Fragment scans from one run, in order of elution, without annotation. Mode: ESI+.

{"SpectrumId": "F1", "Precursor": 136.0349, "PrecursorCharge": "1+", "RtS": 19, "mz_array": [91.0542,97.0077,99.0032,113.0188,122.0193,136.0350], "intensity_array": [5,11,14,40,100,33]}

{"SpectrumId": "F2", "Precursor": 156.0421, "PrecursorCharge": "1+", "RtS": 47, "mz_array": [72.9374,74.0968,90.9477,102.9482,108.9585,113.9637,114.9662,115.9638,130.0629,131.9743,132.9585,132.9766,142.9666,156.0421], "intensity_array": [51,16,33,4,9,98,3,9,12,59,5,4,3,100]}

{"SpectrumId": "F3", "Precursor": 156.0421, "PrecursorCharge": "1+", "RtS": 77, "mz_array": [51.9370,72.9374,73.9380,74.0967,77.9776,90.9476,102.9487,108.9580,113.9637,114.9650,115.9638,118.9431,119.9512,130.0630,131.9741,132.9587,132.9768,133.9746,140.9515,142.9669,156.0422], "intensity_array": [2,59,2,22,2,38,3,9,96,5,11,2,3,11,56,9,3,3,5,4,100]}

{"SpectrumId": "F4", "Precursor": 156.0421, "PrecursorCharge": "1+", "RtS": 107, "mz_array": [56.9653,58.0656,72.9374,73.9375,74.0967,74.9375,90.9477,102.9481,108.9583,113.9637,114.9656,115.9640,130.0629,131.9742,132.9589,132.9752,133.9742,140.9517,142.9076,156.0421], "intensity_array": [2,2,64,2,15,3,30,3,5,83,5,9,13,56,12,4,5,3,2,100]}

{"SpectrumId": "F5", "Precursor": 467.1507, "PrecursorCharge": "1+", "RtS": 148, "mz_array": [65.9587,130.8417,235.0650,253.0750,254.0782,271.0403,271.0837,289.0511,360.1973], "intensity_array": [3,3,12,100,4,51,22,48,3]}

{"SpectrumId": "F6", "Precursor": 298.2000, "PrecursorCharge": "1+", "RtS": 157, "mz_array": [53.9486,59.0804,101.9321,107.0491,133.0651,157.0067,159.9645,170.8758,192.0735,263.1069,281.1157,282.1125,298.1990], "intensity_array": [3,4,5,32,27,4,5,4,5,8,5,4,100]}

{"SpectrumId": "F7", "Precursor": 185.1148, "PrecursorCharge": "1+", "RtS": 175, "mz_array": [56.9652,84.9598,102.9704,120.9806,143.9974,162.0072,185.1146], "intensity_array": [3,100,24,9,6,38,89]}

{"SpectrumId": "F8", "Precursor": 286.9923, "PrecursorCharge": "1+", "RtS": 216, "mz_array": [132.0571,145.0648,159.0803,160.0883,161.0914,258.9604,286.9922], "intensity_array": [12,58,9,100,5,5,91]}

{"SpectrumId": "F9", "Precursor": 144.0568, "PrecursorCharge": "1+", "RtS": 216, "mz_array": [56.9653,79.0180,84.9598,88.0232,97.0076,102.9703,116.0623,117.0701,120.0236,120.9809,121.9662,122.0193,144.0570], "intensity_array": [2,8,29,8,8,10,2,3,5,8,7,100,26]}

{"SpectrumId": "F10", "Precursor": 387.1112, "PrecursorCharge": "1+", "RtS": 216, "mz_array": [56.9652,84.9599,215.0385,221.0494,223.0647,233.0485,239.0588,241.0745,251.0590,252.0620,269.0696,341.1048,359.1172,387.1107], "intensity_array": [3,3,3,3,2,25,3,2,100,5,20,6,18,9]}

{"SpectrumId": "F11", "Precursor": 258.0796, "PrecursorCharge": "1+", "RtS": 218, "mz_array": [56.9652,140.0684,184.1284,211.0286,217.0536,232.7815,235.0639,253.0746,254.7708], "intensity_array": [11,42,5,24,5,6,68,100,6]}

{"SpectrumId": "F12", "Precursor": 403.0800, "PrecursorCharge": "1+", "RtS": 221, "mz_array": [72.9373,107.0491,131.0492,133.0650,159.0809,178.9784,216.9946,235.0050,249.0215,309.0568,321.0562,327.0669,329.1047,337.0492,339.0678,340.0706,341.1059,357.0781,358.0827,359.1174,375.0893], "intensity_array": [3,17,2,6,8,3,3,3,3,24,28,15,6,2,100,8,6,67,7,24,12]}

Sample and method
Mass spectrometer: Q Exactive
Run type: standard
Method: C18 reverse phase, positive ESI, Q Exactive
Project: ONR Primary Bile acids
Keywords: GNPS, Metabolomics, Bile acids
MassIVE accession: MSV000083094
